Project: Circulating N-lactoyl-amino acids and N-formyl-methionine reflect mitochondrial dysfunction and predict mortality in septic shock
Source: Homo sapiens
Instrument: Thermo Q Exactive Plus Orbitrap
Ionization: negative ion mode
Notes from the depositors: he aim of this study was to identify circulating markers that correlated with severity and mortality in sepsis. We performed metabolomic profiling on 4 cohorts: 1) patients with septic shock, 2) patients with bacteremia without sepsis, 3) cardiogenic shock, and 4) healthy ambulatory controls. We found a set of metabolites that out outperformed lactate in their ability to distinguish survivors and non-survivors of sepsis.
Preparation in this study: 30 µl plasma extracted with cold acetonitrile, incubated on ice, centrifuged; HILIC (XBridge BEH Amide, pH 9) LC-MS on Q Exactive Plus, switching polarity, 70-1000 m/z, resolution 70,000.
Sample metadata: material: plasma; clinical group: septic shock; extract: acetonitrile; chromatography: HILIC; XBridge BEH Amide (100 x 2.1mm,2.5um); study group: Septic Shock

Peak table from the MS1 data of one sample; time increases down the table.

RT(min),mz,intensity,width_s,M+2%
5.18,135.024,4.5e5,5,-
5.18,370.157,4.4e5,12,-
5.18,135.034,4.2e5,7,-
5.18,94.039,3.8e5,12,-
5.18,117.033,3.7e5,10,-
5.18,156.027,3.4e5,14,-
5.18,152.056,3.3e5,9,-
5.18,496.180,3.3e5,5,-
5.18,267.079,3.0e5,10,-
5.18,169.070,3.0e5,12,-
5.18,490.160,2.8e5,3,-
5.18,227.079,2.6e5,13,-
5.18,237.092,2.5e5,14,-
5.18,120.045,2.5e5,12,-
5.18,204.051,2.3e5,9,-
5.18,401.076,2.2e5,15,-
5.18,467.156,2.1e5,10,-
5.18,86.052,1.9e5,12,-
5.18,76.028,1.9e5,9,-
5.18,109.041,1.8e5,16,-
5.18,475.136,1.7e5,10,-
5.18,99.028,1.7e5,9,-
5.18,283.103,1.1e5,8,-
5.18,381.150,9.1e4,8,-
5.18,157.037,7.4e4,12,-
5.20,153.017,7.0e5,14,-
5.20,77.016,3.4e5,14,-
5.20,559.209,3.3e5,16,-
5.20,207.051,2.4e5,8,-
5.20,153.059,2.2e5,10,-
5.20,205.052,1.9e5,12,-
5.20,107.042,1.8e5,10,-
5.20,96.009,1.7e5,78,-
5.20,191.056,1.5e5,8,-
5.20,157.051,1.4e5,14,-
5.20,387.122,1.3e5,5,-
5.20,163.061,1.3e5,17,-
5.20,335.129,9.8e4,10,-
5.22,321.114,6.4e5,9,-
5.22,255.114,4.5e5,5,-
5.22,288.140,4.3e5,5,-
5.22,130.051,4.1e5,6,-
5.22,261.059,3.9e5,15,-
5.22,193.035,2.5e5,23,-
5.22,128.005,2.3e5,13,-
5.22,215.068,1.9e5,7,-
5.22,186.077,1.8e5,14,-
5.22,133.014,1.8e5,25,-
5.22,171.028,1.4e5,15,-
5.22,252.074,1.0e5,5,-
5.22,116.026,9.7e4,8,-
5.22,92.975,9.3e4,21,-
5.22,413.116,9.2e4,7,-
5.22,178.072,9.1e4,22,-
5.23,223.020,6.3e5,7,-
5.23,547.169,3.5e5,16,-
5.23,118.051,2.6e5,5,-
5.23,305.023,2.2e5,8,-
5.23,193.072,1.9e5,7,-
5.23,181.009,1.7e5,15,-
5.23,162.041,1.3e5,15,-
5.23,223.082,1.0e5,15,-
5.23,217.019,9.9e4,8,-
5.23,546.173,9.8e4,5,-
5.25,132.067,7.1e5,5,-
5.25,348.140,5.5e5,5,-
5.25,312.130,2.9e5,6,-
5.25,275.054,2.0e5,6,-
5.25,552.192,1.5e5,19,-
5.25,116.973,1.2e5,8,-
5.25,134.978,1.1e5,9,-
5.25,558.211,8.5e4,11,-
5.25,130.974,7.6e4,26,-
5.25,243.055,6.8e4,7,-
5.27,353.105,7.5e5,6,-
5.27,267.110,5.8e5,5,-
5.27,271.006,5.7e5,7,-
5.27,158.082,3.2e5,6,-
5.27,172.025,3.2e5,6,-
5.27,331.027,2.9e5,5,-
5.27,256.094,2.4e5,5,-
5.27,464.208,2.1e5,5,-
5.27,159.041,1.3e5,5,-
5.27,624.340,1.2e5,5,-
5.27,115.076,1.1e5,14,-
5.27,156.013,8.2e4,11,-
5.27,106.041,7.5e4,10,-
5.29,256.991,7.5e5,8,-
5.29,96.021,6.2e5,6,-
5.29,189.003,5.3e5,6,-
5.29,183.029,5.1e5,5,-
5.29,278.981,4.5e5,5,-
5.29,200.986,4.1e5,7,-
5.29,117.929,2.4e5,6,-
5.29,245.043,2.2e5,6,-
5.29,112.999,2.2e5,5,-
5.29,174.041,1.9e5,6,-
5.29,243.124,1.8e5,7,-
5.29,285.002,1.7e5,5,-
5.29,112.015,1.4e5,6,-
5.29,187.098,1.1e5,6,-
5.29,234.976,1.1e5,13,-
5.29,114.934,1.1e5,5,-
5.29,346.080,1.1e5,6,-
5.29,97.005,8.2e4,5,-
5.29,359.037,8.1e4,5,-
5.29,94.005,4.4e4,8,-
5.31,209.067,9.2e5,5,-
5.31,144.030,8.3e5,5,-
5.31,191.020,6.2e5,8,-
5.31,322.083,5.4e5,5,-
5.31,293.115,3.6e5,4,-
5.31,373.006,2.9e5,5,-
5.31,199.007,1.1e5,6,-
5.31,87.020,1.1e5,20,-
5.31,142.051,9.1e4,27,-
5.31,156.001,8.5e4,8,-
5.31,330.114,6.7e4,8,-
5.31,138.020,6.1e4,7,-
5.33,147.030,4.4e5,14,-
5.33,415.184,1.7e5,6,-
5.33,368.983,1.3e5,6,-
5.33,90.010,8.7e4,28,-
5.33,124.040,6.8e4,19,-
5.33,199.170,4.8e4,10,-
5.33,84.029,4.6e4,6,-
5.35,359.120,5.3e5,5,-
5.35,365.140,5.1e5,5,-
5.35,159.077,5.1e5,4,-
5.35,157.062,3.3e5,5,-
5.35,88.041,3.3e5,6,-
5.35,253.057,1.9e5,4,-
5.35,160.062,1.9e5,4,-
5.35,264.998,1.3e5,5,-
5.35,114.936,7.3e4,11,-
5.39,102.056,7.1e5,5,-
5.39,85.005,6.8e5,20,-
5.39,269.088,4.4e5,4,-
5.39,272.098,3.4e5,4,-
5.39,225.062,2.4e5,5,-
5.39,264.073,2.0e5,5,-
5.39,231.082,1.4e5,4,-
5.41,119.017,8.7e5,6,-
5.41,87.009,8.5e5,5,-
5.41,200.033,4.6e5,6,-
5.41,238.093,3.0e5,8,-
5.41,435.031,2.8e5,6,-
5.41,160.949,1.3e5,5,-
5.41,441.052,1.1e5,7,-
5.41,546.824,7.1e4,7,-
5.41,135.045,4.2e4,5,-
5.43,343.074,6.1e5,6,-
5.43,187.001,5.0e5,13,-
5.43,97.977,3.9e5,5,-
5.43,190.011,3.1e5,8,-
5.43,277.033,2.9e5,5,-
5.43,160.968,2.2e5,18,-
5.43,240.952,1.7e5,12,-
5.43,168.991,1.5e5,6,-
5.43,217.012,1.4e5,5,-
5.43,283.054,1.4e5,7,-
5.43,448.847,1.1e5,7,-
5.43,233.007,9.7e4,12,-
5.43,212.033,9.1e4,10,-
5.43,221.025,6.2e4,5,-
5.43,122.025,5.9e4,8,-
5.45,191.056,7.7e5,5,-
5.45,336.971,7.4e5,8,16
5.45,143.970,2.5e5,12,-
5.45,532.925,2.2e5,6,-
5.45,134.944,1.3e5,13,-
5.45,293.919,1.1e5,12,-
5.45,201.017,1.1e5,13,-
5.45,328.901,6.0e4,6,-
5.45,652.852,5.4e4,5,-
5.45,492.837,4.0e4,7,-
5.47,452.902,8.9e5,10,29
5.47,588.834,7.7e5,13,47
5.47,744.853,7.6e5,6,-
5.47,490.857,6.4e5,14,38
5.47,130.051,5.6e5,7,-
5.47,784.788,5.5e5,7,50
5.47,550.878,5.4e5,10,40
5.47,356.940,4.9e5,9,-
5.47,434.948,4.9e5,8,-
5.47,238.994,4.8e5,8,-
5.47,454.919,4.8e5,8,-
5.47,354.925,4.2e5,13,-
5.47,338.929,4.1e5,9,-
5.47,746.852,3.9e5,6,-
5.47,604.866,3.8e5,9,-
5.47,132.947,3.6e5,14,-
5.47,433.907,3.6e5,8,-
5.47,648.854,3.5e5,8,-
5.47,237.953,3.4e5,10,-
5.47,552.896,3.4e5,6,-
5.47,436.906,3.2e5,7,-
5.47,842.830,2.6e5,6,-
5.47,337.928,2.2e5,8,-
5.47,882.765,2.1e5,7,-
